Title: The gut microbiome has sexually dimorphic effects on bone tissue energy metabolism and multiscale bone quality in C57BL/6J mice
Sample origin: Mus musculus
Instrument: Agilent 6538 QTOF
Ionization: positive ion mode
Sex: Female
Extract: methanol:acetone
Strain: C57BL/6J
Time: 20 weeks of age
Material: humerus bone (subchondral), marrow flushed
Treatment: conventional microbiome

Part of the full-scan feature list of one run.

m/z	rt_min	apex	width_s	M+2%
256.885	16.28	2.1e3	94	-
258.868	16.28	1.8e3	26	-
256.896	16.28	1.7e3	22	-
120.922	16.28	1.5e3	19	-
223.862	16.28	1.5e3	11	-
120.952	16.33	2.1e3	31	-
285.271	16.33	1.9e3	15	-
158.911	16.33	1.5e3	16	-
116.973	16.37	1.6e3	12	-
108.077	16.40	2.0e3	65	-
193.928	16.42	3.8e3	18	-
198.909	16.42	2.5e3	18	-
220.932	16.42	2.2e3	11	-
318.871	16.44	2.1e3	26	-
198.905	16.44	1.7e3	14	-
376.842	16.46	1.4e3	25	-
260.858	16.46	1.2e3	10	-
245.095	16.46	1.1e3	12	-
184.878	16.49	2.3e3	11	-
240.953	16.49	2.3e3	112	-
266.954	16.49	1.3e3	11	-
110.067	16.49	1.2e3	16	-
244.910	16.51	2.9e3	29	-
141.953	16.51	2.5e3	44	-
126.124	16.51	2.0e3	76	-
197.876	16.51	1.8e3	8	-
102.007	16.51	1.3e3	29	-
134.887	16.53	4.3e3	11	-
100.928	16.53	2.1e3	26	-
217.097	16.58	3.7e3	14	-
193.928	16.60	3.0e3	8	-
204.884	16.60	1.8e3	27	-
228.970	16.60	1.2e3	11	-
102.951	16.62	2.1e3	23	-
304.832	16.62	2.0e3	27	-
138.994	16.62	1.5e3	10	-
353.263	16.65	2.4e3	132	-
294.830	16.65	1.8e3	15	-
288.865	16.65	1.6e3	37	-
102.127	16.65	1.5e3	12	-
